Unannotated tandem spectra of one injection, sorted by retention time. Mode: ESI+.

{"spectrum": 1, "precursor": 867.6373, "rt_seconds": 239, "MZ": [211.095, 437.199, 438.186, 452.835, 453.166, 454.170, 455.173, 456.155, 460.826, 541.132, 564.746, 647.715, 659.428, 692.601, 700.696, 709.167, 745.236, 746.709, 754.786, 755.710, 778.648, 787.822, 841.549], "h": [51, 57, 40, 51, 1000, 260, 298, 30, 40, 40, 46, 56, 49, 46, 55, 44, 39, 44, 42, 42, 45, 56, 42]}

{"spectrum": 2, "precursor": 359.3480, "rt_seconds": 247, "MZ": [121.165, 134.170, 151.108, 158.039, 158.962, 189.092, 195.142, 204.866, 207.139, 215.129, 215.179, 221.049, 252.909, 273.073, 274.928, 280.011, 286.974, 295.198, 295.927, 298.923, 300.912, 310.201, 311.924, 315.101, 327.197, 330.366, 345.923, 357.195], "h": [436, 473, 418, 464, 500, 427, 409, 454, 600, 482, 436, 409, 427, 418, 482, 464, 555, 491, 445, 445, 1000, 500, 427, 500, 445, 464, 454, 1000]}

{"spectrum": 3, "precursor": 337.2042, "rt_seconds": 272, "MZ": [68.055, 136.969, 152.890, 179.963, 215.945, 241.026, 256.975, 257.972, 258.283, 258.932, 259.050, 261.182, 262.854, 268.948, 276.909, 276.943, 283.127, 290.220, 292.860, 295.181, 299.936, 312.911, 313.244, 323.035, 325.188, 334.166, 335.123, 335.223], "h": [483, 350, 325, 408, 391, 333, 375, 1000, 475, 375, 342, 375, 450, 375, 450, 333, 367, 408, 333, 350, 383, 391, 458, 342, 450, 600, 650, 733]}

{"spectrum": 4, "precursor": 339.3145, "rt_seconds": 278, "MZ": [123.041, 125.983, 140.137, 179.110, 182.960, 197.077, 216.001, 241.951, 242.924, 261.146, 263.154, 263.874, 263.910, 268.961, 278.906, 281.945, 287.871, 298.370, 299.175, 299.323, 301.043, 302.911, 311.162, 312.892, 315.142, 330.395, 337.095, 337.231], "h": [732, 676, 775, 704, 760, 747, 648, 648, 732, 747, 1000, 747, 775, 578, 775, 578, 747, 775, 662, 591, 648, 620, 620, 606, 620, 803, 901, 930]}

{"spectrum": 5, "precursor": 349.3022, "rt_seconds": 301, "MZ": [115.926, 120.076, 153.962, 171.109, 181.084, 203.189, 206.122, 207.097, 217.921, 231.095, 234.893, 235.076, 237.941, 239.121, 242.906, 244.139, 273.926, 273.963, 275.166, 284.989, 288.928, 291.167, 295.106, 313.248, 328.037, 329.922, 330.938, 347.250], "h": [507, 520, 598, 545, 649, 507, 545, 494, 727, 494, 558, 507, 558, 481, 598, 727, 649, 624, 507, 572, 533, 494, 520, 494, 740, 572, 572, 1000]}

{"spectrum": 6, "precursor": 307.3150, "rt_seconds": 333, "MZ": [67.927, 131.090, 149.091, 163.142, 177.124, 183.986, 199.100, 206.092, 207.098, 208.098, 215.102, 228.150, 233.188, 235.128, 248.024, 259.946, 262.187, 268.959, 274.916, 283.969, 284.909, 288.900, 288.931, 291.190, 305.171, 305.205, 305.244, 305.311], "h": [91, 85, 434, 86, 81, 80, 101, 90, 1000, 135, 85, 146, 81, 151, 80, 103, 80, 80, 90, 86, 111, 91, 78, 155, 101, 98, 85, 78]}

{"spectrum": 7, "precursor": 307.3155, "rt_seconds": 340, "MZ": [96.937, 115.074, 121.060, 149.092, 178.126, 183.902, 193.077, 195.084, 195.109, 205.012, 207.100, 214.918, 230.954, 235.024, 235.125, 244.734, 245.893, 248.971, 261.105, 263.924, 267.128, 283.898, 289.956, 291.117, 291.189, 293.993, 305.162, 305.211], "h": [110, 98, 96, 114, 94, 94, 98, 94, 103, 101, 1000, 107, 94, 105, 98, 116, 94, 96, 96, 136, 107, 116, 96, 110, 192, 116, 168, 213]}

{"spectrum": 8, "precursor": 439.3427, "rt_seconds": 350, "MZ": [143.083, 152.008, 169.013, 211.069, 219.110, 260.922, 266.848, 273.180, 283.084, 285.087, 290.879, 290.906, 297.883, 304.897, 307.149, 311.167, 320.928, 325.149, 342.998, 354.876, 359.214, 373.163, 376.210, 389.407, 391.196, 400.342, 419.848, 436.207], "h": [770, 738, 655, 803, 852, 655, 672, 672, 803, 655, 836, 770, 721, 672, 655, 672, 754, 770, 721, 655, 787, 770, 672, 705, 705, 721, 672, 1000]}

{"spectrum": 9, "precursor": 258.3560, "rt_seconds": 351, "MZ": [45.988, 95.085, 101.958, 105.064, 135.057, 149.951, 162.131, 168.937, 175.147, 179.962, 179.985, 185.094, 186.070, 190.041, 200.926, 205.083, 207.179, 212.183, 215.992, 218.948, 219.045, 219.094, 235.140, 236.953, 253.738, 255.170, 256.262, 256.292], "h": [636, 489, 523, 545, 523, 511, 545, 648, 523, 511, 489, 477, 466, 750, 1000, 523, 511, 523, 545, 511, 500, 500, 625, 557, 602, 500, 704, 580]}

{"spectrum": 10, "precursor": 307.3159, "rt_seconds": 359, "MZ": [133.103, 135.076, 147.029, 149.092, 151.067, 158.959, 165.051, 168.963, 175.144, 179.068, 193.088, 205.083, 207.096, 215.052, 223.094, 228.146, 232.933, 235.134, 239.063, 241.964, 243.046, 245.890, 249.172, 283.932, 289.178, 296.864, 305.172, 305.216], "h": [427, 466, 427, 505, 427, 427, 466, 408, 1000, 932, 582, 495, 884, 437, 437, 854, 408, 427, 408, 447, 427, 408, 427, 466, 417, 427, 961, 573]}

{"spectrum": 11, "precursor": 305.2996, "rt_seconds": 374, "MZ": [97.069, 101.000, 143.994, 147.118, 161.129, 165.015, 201.129, 205.055, 205.166, 206.108, 218.130, 219.137, 220.181, 225.116, 226.011, 237.901, 255.155, 267.211, 276.297, 277.082, 281.088, 281.913, 286.256, 295.206, 303.121, 303.165, 303.220, 303.246], "h": [667, 694, 750, 806, 750, 806, 681, 667, 862, 750, 681, 694, 723, 862, 723, 681, 778, 736, 847, 833, 778, 723, 778, 667, 1000, 667, 889, 792]}

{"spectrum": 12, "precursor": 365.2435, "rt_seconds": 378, "MZ": [114.052, 188.916, 200.896, 201.172, 209.117, 222.987, 223.115, 226.946, 243.093, 257.922, 259.023, 263.207, 278.888, 287.312, 288.915, 298.877, 301.170, 301.889, 319.206, 321.033, 322.200, 322.976, 327.239, 334.789, 337.687, 355.159, 363.217, 363.245], "h": [906, 844, 750, 734, 765, 656, 641, 656, 765, 672, 859, 672, 641, 703, 641, 812, 641, 641, 906, 672, 1000, 688, 750, 672, 812, 765, 781, 734]}

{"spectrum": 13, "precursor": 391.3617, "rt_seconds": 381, "MZ": [133.101, 145.016, 179.062, 180.111, 188.117, 199.113, 203.116, 229.070, 231.074, 232.107, 233.066, 253.137, 260.884, 261.073, 263.123, 263.177, 275.119, 283.218, 302.182, 317.855, 334.930, 335.222, 336.940, 349.878, 350.887, 360.875, 370.354, 374.279], "h": [701, 572, 649, 533, 546, 688, 662, 637, 649, 649, 598, 572, 611, 611, 662, 637, 598, 598, 611, 701, 624, 585, 649, 624, 1000, 624, 585, 649]}

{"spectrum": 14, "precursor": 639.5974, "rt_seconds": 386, "MZ": [193.130, 289.202, 299.197, 319.227, 335.128, 354.225, 361.236, 361.318, 362.239, 363.241, 400.108, 400.861, 445.233, 453.299, 462.806, 482.782, 505.857, 506.869, 529.782, 544.784, 555.310, 567.315, 573.366, 596.820, 608.335, 628.773, 637.467, 637.547], "h": [171, 185, 199, 228, 204, 175, 1000, 175, 204, 237, 204, 180, 256, 204, 194, 209, 199, 303, 256, 194, 175, 209, 194, 194, 180, 190, 175, 175]}

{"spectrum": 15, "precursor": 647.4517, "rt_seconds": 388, "MZ": [142.026, 149.127, 154.074, 193.119, 205.075, 218.923, 220.941, 263.159, 321.208, 334.177, 335.123, 336.130, 347.689, 352.187, 361.235, 367.217, 371.229, 382.215, 439.256, 447.272, 467.300, 514.813, 516.829, 543.271, 548.787, 566.808, 574.787, 585.805], "h": [92, 77, 77, 103, 77, 82, 97, 82, 84, 103, 1000, 213, 77, 88, 84, 77, 101, 80, 80, 78, 86, 84, 95, 80, 108, 80, 77, 84]}

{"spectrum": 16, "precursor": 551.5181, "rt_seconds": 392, "MZ": [62.980, 143.058, 171.067, 183.131, 186.090, 199.094, 218.278, 230.114, 235.104, 235.142, 238.104, 239.091, 240.108, 243.121, 257.100, 273.075, 276.113, 299.149, 301.137, 337.238, 339.173, 354.195, 401.188, 440.240, 465.246, 481.737, 515.897, 523.930], "h": [620, 634, 591, 662, 774, 690, 634, 605, 605, 746, 620, 704, 648, 915, 1000, 676, 676, 760, 718, 605, 676, 901, 634, 732, 817, 634, 676, 746]}

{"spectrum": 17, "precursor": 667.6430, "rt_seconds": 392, "MZ": [143.065, 183.161, 195.833, 209.088, 223.095, 227.094, 239.092, 240.100, 253.109, 257.103, 258.106, 263.168, 275.115, 276.122, 281.112, 323.192, 332.357, 335.187, 336.192, 351.181, 353.197, 354.201, 355.207, 371.209, 372.216, 439.233, 535.328, 536.324], "h": [105, 117, 111, 154, 195, 164, 1000, 257, 140, 754, 220, 113, 370, 105, 115, 160, 127, 645, 138, 158, 823, 359, 158, 612, 133, 323, 222, 105]}

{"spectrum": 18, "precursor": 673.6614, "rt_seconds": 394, "MZ": [50.028, 152.884, 159.040, 187.067, 189.119, 206.137, 233.143, 235.129, 245.115, 257.111, 279.101, 289.280, 296.125, 337.228, 341.204, 342.212, 343.225, 359.215, 360.217, 361.231, 362.236, 363.212, 364.214, 379.187, 409.713, 484.753, 549.604, 587.035], "h": [111, 92, 92, 80, 88, 128, 80, 212, 155, 245, 105, 92, 101, 141, 145, 113, 90, 1000, 302, 138, 132, 333, 98, 94, 101, 88, 92, 88]}

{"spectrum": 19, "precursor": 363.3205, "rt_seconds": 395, "MZ": [96.017, 130.079, 178.123, 191.103, 193.109, 198.834, 211.117, 233.148, 235.136, 236.168, 239.099, 252.939, 257.103, 258.115, 265.003, 266.087, 269.111, 273.162, 275.142, 284.148, 293.160, 307.263, 318.713, 321.937, 336.197, 356.914, 361.196, 361.233], "h": [174, 187, 177, 171, 130, 134, 167, 130, 160, 140, 171, 164, 304, 154, 197, 171, 134, 154, 154, 191, 137, 130, 127, 137, 144, 164, 197, 1000]}

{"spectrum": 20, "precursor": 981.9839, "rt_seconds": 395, "MZ": [239.093, 240.102, 243.113, 245.116, 255.086, 257.104, 258.107, 275.116, 335.186, 336.194, 337.247, 353.197, 354.199, 359.214, 371.209, 440.240, 447.215, 451.242, 479.244, 535.328, 536.336, 631.422, 649.429, 667.448, 668.451, 669.447, 673.465, 979.529], "h": [461, 104, 77, 114, 170, 771, 197, 157, 993, 116, 78, 825, 156, 241, 441, 111, 81, 101, 114, 220, 135, 183, 93, 1000, 347, 180, 357, 148]}

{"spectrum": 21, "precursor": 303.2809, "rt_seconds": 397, "MZ": [119.078, 131.084, 135.112, 137.047, 140.004, 143.082, 143.101, 155.087, 157.098, 161.130, 163.081, 169.096, 171.113, 189.160, 197.044, 199.114, 223.119, 240.099, 247.198, 250.139, 257.102, 273.079, 275.107, 289.094, 289.213, 301.139, 301.174], "h": [769, 661, 538, 584, 600, 630, 723, 738, 569, 677, 553, 584, 677, 630, 569, 877, 692, 584, 538, 969, 600, 738, 400, 553, 692, 1000, 538]}

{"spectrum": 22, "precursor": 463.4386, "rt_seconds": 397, "MZ": [141.049, 152.100, 157.098, 189.064, 189.086, 202.989, 215.082, 217.116, 222.222, 223.999, 225.085, 239.094, 251.131, 257.099, 288.773, 293.190, 321.894, 334.207, 335.175, 338.181, 341.031, 347.928, 366.155, 374.878, 391.198, 418.314, 434.992, 444.756], "h": [600, 693, 573, 507, 493, 507, 520, 520, 520, 520, 666, 786, 1000, 480, 520, 493, 573, 493, 533, 693, 626, 613, 547, 493, 520, 640, 533, 693]}

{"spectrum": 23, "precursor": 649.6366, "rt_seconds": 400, "MZ": [109.102, 170.855, 171.123, 176.109, 177.123, 178.130, 207.099, 211.061, 213.093, 217.004, 230.080, 235.127, 236.132, 240.099, 253.949, 281.112, 315.194, 319.222, 319.249, 335.278, 336.127, 337.234, 338.235, 339.234, 353.199, 371.211, 424.201, 439.170], "h": [27, 26, 27, 26, 142, 26, 52, 37, 27, 30, 36, 147, 40, 27, 27, 27, 34, 48, 27, 27, 27, 1000, 188, 36, 45, 31, 27, 26]}

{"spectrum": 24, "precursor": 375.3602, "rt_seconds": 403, "MZ": [173.916, 233.220, 235.035, 239.178, 245.065, 249.140, 264.919, 267.159, 268.951, 279.155, 280.162, 289.071, 304.048, 313.159, 315.151, 317.386, 319.199, 327.932, 330.937, 335.191, 337.278, 338.193, 338.218, 340.095, 355.160, 358.020, 372.370, 373.777], "h": [294, 227, 232, 242, 232, 258, 232, 289, 227, 1000, 438, 309, 227, 232, 232, 273, 237, 253, 242, 227, 227, 227, 237, 237, 237, 253, 356, 227]}

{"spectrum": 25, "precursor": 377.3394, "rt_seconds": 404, "MZ": [101.848, 107.148, 155.104, 178.169, 223.068, 234.851, 237.111, 238.050, 239.086, 246.129, 249.111, 249.147, 258.124, 263.187, 265.019, 269.134, 275.046, 279.153, 280.160, 281.100, 294.900, 301.139, 307.147, 322.047, 355.167, 359.222, 360.997, 375.249], "h": [56, 44, 49, 55, 44, 44, 51, 44, 44, 44, 45, 52, 44, 45, 55, 67, 51, 363, 71, 44, 46, 126, 45, 52, 51, 49, 59, 1000]}

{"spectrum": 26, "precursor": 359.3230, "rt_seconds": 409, "MZ": [121.024, 153.811, 158.965, 169.055, 177.093, 204.897, 215.071, 217.081, 218.084, 220.927, 225.163, 226.948, 229.078, 230.081, 243.212, 245.111, 256.206, 257.106, 258.114, 258.144, 270.946, 279.122, 321.887, 327.075, 328.211, 341.205, 346.960, 357.202], "h": [146, 149, 149, 137, 163, 135, 146, 392, 177, 154, 137, 168, 597, 328, 135, 224, 143, 235, 171, 132, 129, 132, 146, 132, 140, 1000, 137, 636]}

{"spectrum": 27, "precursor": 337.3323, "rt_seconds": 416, "MZ": [95.855, 141.125, 149.093, 165.089, 171.147, 177.092, 177.122, 192.136, 194.127, 203.108, 205.119, 205.156, 207.098, 208.101, 209.097, 235.129, 236.132, 247.132, 257.134, 279.853, 291.197, 296.255, 313.346, 319.223, 320.243, 335.130, 335.222, 335.313], "h": [49, 53, 49, 56, 48, 51, 191, 52, 53, 50, 54, 77, 1000, 65, 49, 399, 125, 62, 49, 50, 88, 55, 50, 139, 54, 89, 105, 79]}

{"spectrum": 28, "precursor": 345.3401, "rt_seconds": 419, "MZ": [101.009, 106.084, 157.086, 161.095, 163.079, 173.092, 177.162, 181.050, 202.989, 207.110, 214.132, 227.052, 234.946, 265.016, 265.152, 267.224, 269.915, 270.317, 283.170, 286.313, 288.919, 302.218, 310.937, 312.177, 319.150, 320.897, 343.166, 343.225], "h": [58, 64, 72, 67, 88, 79, 57, 66, 69, 80, 61, 67, 64, 61, 57, 103, 60, 256, 72, 63, 67, 74, 57, 66, 61, 66, 63, 1000]}

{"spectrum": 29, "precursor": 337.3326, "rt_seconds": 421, "MZ": [112.047, 125.094, 135.077, 147.078, 148.082, 149.091, 163.113, 171.102, 177.120, 199.130, 207.097, 209.119, 217.157, 223.131, 227.178, 235.129, 256.175, 258.720, 263.200, 273.183, 291.194, 292.199, 293.200, 319.227, 320.227, 335.187, 335.221, 335.270], "h": [43, 57, 65, 68, 41, 66, 39, 43, 80, 86, 493, 39, 64, 81, 55, 183, 36, 36, 43, 133, 1000, 225, 53, 325, 85, 58, 107, 52]}

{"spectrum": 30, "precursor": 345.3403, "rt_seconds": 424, "MZ": [123.110, 135.111, 140.112, 159.113, 162.135, 197.095, 201.165, 225.115, 226.195, 235.125, 237.206, 251.728, 262.956, 267.231, 270.311, 277.127, 279.195, 284.940, 285.220, 286.104, 302.215, 311.234, 312.990, 314.090, 323.235, 330.250, 343.223, 343.268], "h": [149, 149, 143, 174, 137, 156, 128, 174, 134, 206, 196, 156, 137, 202, 196, 140, 137, 143, 159, 193, 184, 131, 143, 177, 140, 143, 1000, 230]}

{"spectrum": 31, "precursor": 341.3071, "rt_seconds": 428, "MZ": [58.056, 120.114, 131.081, 135.118, 145.021, 147.119, 149.974, 155.012, 179.052, 183.134, 197.083, 204.139, 214.913, 218.117, 223.168, 233.800, 258.105, 264.125, 274.129, 277.229, 279.124, 281.173, 283.189, 287.867, 291.172, 298.900, 299.191, 338.232], "h": [667, 667, 625, 694, 667, 722, 667, 653, 667, 1000, 680, 597, 667, 736, 708, 667, 680, 611, 625, 708, 764, 625, 694, 694, 722, 750, 805, 611]}

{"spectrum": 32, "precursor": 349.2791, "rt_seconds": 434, "MZ": [105.067, 147.064, 149.089, 161.131, 163.145, 165.055, 169.099, 183.108, 191.140, 199.149, 202.109, 217.862, 223.066, 223.125, 235.133, 242.124, 251.166, 255.007, 259.172, 265.110, 287.929, 301.178, 305.210, 311.238, 334.246, 334.383, 345.250, 347.255], "h": [470, 451, 441, 519, 431, 549, 441, 529, 627, 490, 500, 451, 451, 441, 657, 451, 461, 461, 618, 510, 568, 490, 519, 608, 529, 451, 529, 1000]}

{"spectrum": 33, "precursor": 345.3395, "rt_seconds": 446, "MZ": [275.159, 276.168, 343.222], "h": [185, 294, 1000]}

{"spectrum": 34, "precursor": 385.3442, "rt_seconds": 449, "MZ": [123.040, 145.099, 159.074, 181.082, 197.129, 217.117, 231.137, 250.921, 251.136, 257.148, 258.150, 267.159, 294.317, 296.133, 297.177, 298.187, 299.190, 300.188, 300.850, 307.218, 315.191, 327.193, 339.190, 340.192, 346.912, 352.922, 367.222, 383.221], "h": [190, 117, 119, 165, 105, 142, 107, 105, 128, 324, 126, 122, 113, 119, 208, 579, 185, 140, 105, 136, 150, 140, 1000, 581, 117, 126, 245, 136]}

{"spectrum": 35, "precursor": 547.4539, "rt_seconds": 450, "MZ": [133.097, 142.058, 151.115, 171.059, 174.079, 198.975, 242.140, 262.899, 279.212, 285.325, 301.175, 305.122, 345.213, 351.122, 366.235, 369.244, 400.254, 402.244, 404.859, 410.847, 422.966, 425.154, 441.063, 448.838, 454.833, 501.242], "h": [661, 796, 813, 712, 762, 983, 678, 678, 678, 661, 762, 847, 746, 593, 441, 661, 1000, 627, 695, 813, 847, 593, 644, 593, 932, 796]}

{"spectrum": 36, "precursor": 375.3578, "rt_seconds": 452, "MZ": [99.989, 112.032, 133.106, 151.108, 178.098, 179.101, 189.119, 193.059, 218.109, 220.112, 235.939, 244.820, 248.295, 249.089, 251.795, 265.221, 267.231, 276.852, 286.028, 287.960, 291.155, 307.215, 310.850, 313.174, 316.908, 324.227, 357.231, 373.212], "h": [552, 577, 616, 782, 603, 603, 564, 705, 564, 603, 693, 616, 577, 757, 680, 552, 577, 577, 603, 628, 1000, 641, 770, 577, 590, 616, 795, 616]}

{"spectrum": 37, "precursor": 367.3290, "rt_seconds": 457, "MZ": [141.128, 146.103, 149.028, 169.017, 177.123, 194.127, 197.146, 203.142, 214.926, 215.133, 223.134, 237.140, 243.108, 251.133, 257.113, 258.865, 263.160, 275.197, 291.200, 303.089, 312.327, 326.173, 332.262, 347.259, 348.257, 349.274, 365.265, 365.677], "h": [108, 91, 99, 101, 296, 120, 95, 125, 112, 127, 171, 123, 97, 99, 95, 101, 952, 102, 101, 91, 106, 110, 144, 197, 99, 99, 1000, 104]}

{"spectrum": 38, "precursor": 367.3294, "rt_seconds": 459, "MZ": [129.989, 149.092, 149.128, 155.083, 156.910, 158.968, 163.108, 177.122, 178.147, 222.158, 235.137, 244.276, 264.173, 275.195, 277.248, 282.231, 296.182, 317.937, 323.143, 330.042, 335.255, 347.254, 348.049, 364.282, 365.132, 365.217, 365.263, 365.316], "h": [168, 246, 175, 182, 171, 175, 186, 611, 254, 179, 207, 171, 186, 232, 193, 214, 175, 186, 207, 175, 179, 268, 193, 254, 264, 264, 1000, 593]}

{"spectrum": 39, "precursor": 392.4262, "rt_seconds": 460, "MZ": [109.013, 135.049, 152.066, 164.103, 165.110, 178.119, 185.045, 192.133, 220.165, 221.122, 221.175, 222.176, 236.160, 238.174, 250.176, 251.177, 252.188, 276.196, 278.206, 290.207, 291.214, 332.258, 346.306, 374.302, 375.307, 376.317, 389.267, 390.265], "h": [49, 69, 71, 66, 63, 99, 59, 110, 226, 48, 1000, 482, 426, 77, 531, 71, 53, 64, 65, 98, 72, 51, 60, 578, 233, 73, 59, 144]}

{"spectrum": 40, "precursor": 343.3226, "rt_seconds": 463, "MZ": [129.063, 129.143, 146.107, 148.819, 157.097, 169.116, 171.118, 187.143, 189.024, 193.106, 201.165, 215.121, 215.916, 229.114, 238.911, 242.168, 271.206, 281.192, 300.195, 303.206, 305.070, 316.919, 322.220, 324.088, 327.228, 334.394, 341.156, 341.235], "h": [561, 728, 728, 697, 636, 606, 530, 606, 667, 530, 758, 954, 758, 591, 606, 728, 606, 591, 576, 712, 636, 910, 834, 667, 530, 652, 1000, 758]}

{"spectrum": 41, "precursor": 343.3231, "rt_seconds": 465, "MZ": [142.154, 147.117, 149.095, 161.100, 177.090, 191.191, 210.183, 257.294, 278.892, 282.079, 316.245, 327.231, 335.299, 336.291, 341.148, 341.203], "h": [708, 677, 646, 423, 469, 439, 1000, 423, 500, 592, 469, 769, 477, 639, 454, 462]}

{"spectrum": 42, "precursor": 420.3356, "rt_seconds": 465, "MZ": [97.042, 108.040, 121.070, 122.064, 160.075, 163.008, 186.055, 188.102, 189.108, 198.094, 203.134, 208.034, 210.045, 216.099, 218.106, 220.933, 223.048, 238.081, 248.019, 248.132, 319.151, 323.267, 332.326, 337.220, 344.234, 350.884, 395.339, 418.191], "h": [586, 500, 573, 561, 549, 537, 671, 524, 463, 500, 463, 451, 488, 866, 610, 488, 561, 1000, 463, 537, 463, 500, 598, 463, 524, 902, 512, 549]}

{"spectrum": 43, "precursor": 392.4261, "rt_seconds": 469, "MZ": [137.076, 179.134, 179.152, 192.133, 196.144, 221.175, 222.182, 235.127, 236.071, 261.977, 262.175, 262.211, 263.179, 267.163, 268.943, 285.168, 303.184, 304.188, 309.137, 313.168, 330.892, 349.187, 358.255, 374.301, 375.304, 376.296, 390.266, 390.909], "h": [113, 115, 158, 111, 101, 172, 216, 239, 111, 132, 1000, 121, 237, 431, 178, 111, 216, 107, 105, 176, 103, 113, 105, 188, 132, 111, 382, 111]}

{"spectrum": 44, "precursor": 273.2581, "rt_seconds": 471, "MZ": [104.998, 122.101, 125.089, 126.097, 133.109, 137.113, 139.927, 163.904, 173.124, 201.080, 206.942, 207.923, 208.164, 209.997, 211.198, 212.209, 228.990, 229.213, 230.217, 230.261, 231.223, 245.200, 247.231], "h": [106, 75, 83, 102, 86, 75, 88, 77, 88, 79, 106, 125, 96, 104, 81, 144, 69, 240, 1000, 90, 111, 67, 83]}

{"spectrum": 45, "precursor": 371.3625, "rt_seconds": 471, "MZ": [118.938, 126.983, 131.960, 144.981, 146.977, 149.040, 157.009, 187.983, 191.013, 215.136, 228.196, 229.057, 249.070, 257.876, 273.178, 273.943, 276.207, 288.135, 288.927, 290.136, 299.000, 305.147, 330.240, 349.163, 369.141, 369.209, 369.238, 369.297], "h": [220, 243, 254, 249, 509, 277, 249, 249, 271, 220, 249, 226, 294, 226, 1000, 237, 277, 294, 232, 237, 232, 254, 277, 260, 237, 226, 593, 277]}

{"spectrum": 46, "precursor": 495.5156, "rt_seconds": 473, "MZ": [104.011, 131.107, 224.254, 229.213, 230.215, 248.189, 248.298, 257.195, 266.198, 266.701, 267.159, 275.209, 285.170, 286.174, 289.183, 303.182, 304.189, 362.288, 362.795, 362.899, 370.093, 371.299, 371.799, 372.304, 373.289, 380.301, 389.320, 455.346], "h": [96, 87, 102, 313, 124, 200, 89, 93, 254, 104, 1000, 89, 404, 191, 94, 463, 124, 365, 233, 106, 96, 261, 437, 159, 111, 409, 96, 98]}

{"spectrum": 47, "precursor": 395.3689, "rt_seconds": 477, "MZ": [136.074, 147.126, 221.181, 223.019, 230.200, 237.074, 248.192, 250.061, 250.175, 252.193, 262.181, 263.187, 267.162, 268.163, 285.173, 286.300, 303.183, 308.191, 313.166, 322.013, 326.195, 331.179, 341.695, 353.160, 361.991, 377.145, 392.307, 393.210], "h": [215, 170, 125, 111, 106, 125, 139, 137, 123, 120, 170, 215, 1000, 283, 455, 111, 335, 205, 252, 132, 127, 205, 113, 132, 118, 132, 125, 120]}

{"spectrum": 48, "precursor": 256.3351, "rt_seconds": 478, "MZ": [90.978, 102.089, 105.070, 121.063, 122.031, 135.001, 138.042, 150.986, 154.058, 156.140, 161.131, 175.107, 177.915, 178.899, 179.053, 191.049, 191.839, 195.122, 197.163, 199.163, 200.122, 207.080, 211.109, 218.247, 227.151, 230.119, 231.062, 237.173], "h": [783, 816, 833, 783, 867, 766, 1000, 884, 783, 816, 833, 917, 983, 917, 933, 884, 750, 867, 850, 733, 967, 1000, 867, 733, 950, 917, 766, 766]}

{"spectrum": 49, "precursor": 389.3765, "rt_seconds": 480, "MZ": [109.100, 115.950, 135.053, 175.099, 177.085, 190.988, 199.225, 215.180, 234.033, 248.173, 258.154, 262.175, 266.893, 267.155, 279.252, 285.163, 289.176, 290.182, 297.089, 306.891, 325.939, 333.184, 345.214, 369.206, 370.228, 373.270, 374.304, 387.252], "h": [153, 153, 163, 150, 173, 197, 167, 167, 170, 157, 170, 730, 150, 230, 180, 290, 213, 250, 153, 190, 150, 150, 197, 183, 153, 263, 177, 1000]}

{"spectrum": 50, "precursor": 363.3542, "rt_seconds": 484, "MZ": [105.066, 120.052, 135.078, 153.091, 158.965, 167.072, 195.107, 210.089, 226.952, 233.149, 233.185, 234.157, 235.160, 247.160, 260.157, 275.160, 276.162, 277.082, 294.967, 309.239, 311.297, 318.161, 345.234, 346.244, 356.694, 360.234, 361.233, 361.292], "h": [86, 68, 193, 68, 98, 68, 81, 78, 90, 73, 224, 1000, 179, 124, 70, 707, 163, 70, 68, 69, 76, 68, 74, 86, 70, 102, 185, 70]}

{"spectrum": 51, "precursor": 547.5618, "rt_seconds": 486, "MZ": [90.037, 137.912, 138.003, 172.115, 174.037, 177.088, 207.137, 237.210, 268.104, 283.144, 288.268, 292.694, 293.176, 294.181, 299.193, 305.143, 311.185, 312.192, 313.217, 329.198, 330.201, 378.964, 414.244, 423.187, 437.302, 519.592, 545.364, 545.402], "h": [67, 65, 71, 70, 76, 65, 64, 65, 74, 62, 93, 91, 1000, 345, 71, 90, 771, 219, 67, 161, 70, 68, 82, 62, 73, 62, 141, 456]}

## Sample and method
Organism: Cyanobacteria
Acquired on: maXis
Preparation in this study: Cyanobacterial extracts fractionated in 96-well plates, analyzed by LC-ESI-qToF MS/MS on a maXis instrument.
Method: LC-ESI-qToF MS/MS, maXis
Data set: Cyanobacteria
MassIVE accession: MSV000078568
